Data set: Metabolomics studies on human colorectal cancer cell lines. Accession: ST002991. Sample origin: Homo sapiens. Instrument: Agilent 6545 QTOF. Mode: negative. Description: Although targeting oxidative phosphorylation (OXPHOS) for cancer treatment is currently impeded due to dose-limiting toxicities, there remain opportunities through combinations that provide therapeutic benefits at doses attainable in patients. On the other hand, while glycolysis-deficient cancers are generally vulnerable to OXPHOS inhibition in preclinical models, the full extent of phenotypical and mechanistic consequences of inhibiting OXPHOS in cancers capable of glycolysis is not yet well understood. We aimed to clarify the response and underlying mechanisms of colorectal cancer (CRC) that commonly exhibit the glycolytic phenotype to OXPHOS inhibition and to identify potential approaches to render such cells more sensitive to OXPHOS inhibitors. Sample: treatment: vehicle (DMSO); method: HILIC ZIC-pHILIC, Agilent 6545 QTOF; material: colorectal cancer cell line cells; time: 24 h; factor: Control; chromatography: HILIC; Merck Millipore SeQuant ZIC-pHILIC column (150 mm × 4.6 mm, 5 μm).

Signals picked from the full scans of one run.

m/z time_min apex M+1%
189.038 15.33 2.4e3 -
269.033 15.33 2.1e3 -
156.946 15.34 3.3e3 -
269.014 15.35 4.1e3 -
339.924 15.35 2.7e3 -
331.000 15.35 2.2e3 -
526.068 15.35 2.0e3 -
361.028 15.35 1.9e3 -
297.152 15.37 3.1e3 -
310.922 15.37 3.0e3 -
353.100 15.37 2.6e3 -
326.052 15.37 2.1e3 -
560.899 15.38 5.4e3 -
179.073 15.38 2.5e3 -
138.018 15.38 2.1e3 -
144.061 15.38 2.1e3 -
242.051 15.39 2.6e3 -
544.992 15.39 2.2e3 -
191.064 15.40 2.7e3 -
166.070 15.41 3.6e3 -
113.024 15.41 2.9e3 -
179.034 15.42 3.7e3 -
111.001 15.42 2.5e3 -
444.995 15.43 3.1e3 -
603.988 15.44 2.2e3 -
87.020 15.46 3.3e3 -
212.931 15.46 2.2e3 -
394.997 15.47 3.4e3 -
191.062 15.47 3.1e3 -
418.098 15.47 3.0e3 -
111.004 15.48 2.7e3 -
89.025 15.49 6.9e3 -
309.122 15.49 2.5e3 -
288.995 15.49 2.1e3 -
143.035 15.49 2.1e3 -
89.036 15.50 3.6e3 -
364.908 15.50 2.8e3 -
281.002 15.50 2.6e3 -
326.031 15.52 3.5e3 -
290.087 15.52 3.2e3 -
326.059 15.52 2.1e3 -
412.072 15.52 2.1e3 -
361.007 15.53 3.9e3 -
216.035 15.55 5.6e3 -
196.921 15.55 1.9e3 -
98.967 15.57 2.1e3 -
179.056 15.58 9.5e3 -
361.027 15.58 2.0e3 -
176.826 15.58 1.9e3 -
87.009 15.59 4.8e3 -
179.072 15.59 4.6e3 -
283.049 15.59 2.7e3 -
382.570 15.59 2.3e3 -
766.104 15.60 5.6e3 -
382.548 15.60 3.6e3 -
344.040 15.60 2.5e3 -
194.989 15.60 2.1e3 -
344.067 15.60 2.0e3 -
289.088 15.61 6.1e3 -
283.029 15.61 5.1e3 -
289.908 15.61 5.0e3 -
253.092 15.61 4.7e3 -
187.061 15.61 3.3e3 -
276.930 15.61 1.9e3 -
434.098 15.62 4.9e3 -
330.918 15.62 4.4e3 -
270.898 15.62 2.7e3 -
330.938 15.62 2.2e3 -
313.906 15.62 2.1e3 -
257.937 15.64 3.8e3 -
154.053 15.64 2.9e3 -
258.940 15.65 6.4e3 -
332.915 15.65 2.8e3 -
259.929 15.65 2.7e3 -
260.919 15.65 2.1e3 -
312.907 15.66 7.4e3 -
94.925 15.66 6.6e3 -
80.928 15.66 5.8e3 -
212.931 15.66 5.6e3 -
92.940 15.66 4.7e3 -
150.889 15.66 3.0e3 -
254.881 15.66 2.8e3 -
299.819 15.66 2.3e3 -
134.865 15.67 4.5e3 -
94.938 15.67 3.4e3 -
314.905 15.67 3.4e3 -
335.900 15.67 2.1e3 -
159.030 15.68 3.8e3 -
252.034 15.68 3.2e3 -
219.845 15.68 3.0e3 -
311.911 15.68 2.1e3 -
336.897 15.69 6.7e3 -
211.931 15.69 6.5e3 -
154.037 15.69 5.5e3 -
257.818 15.69 5.4e3 -
195.811 15.69 4.9e3 -
346.892 15.69 4.6e3 -
160.842 15.69 3.1e3 -
195.828 15.69 2.5e3 -
257.837 15.69 2.4e3 -
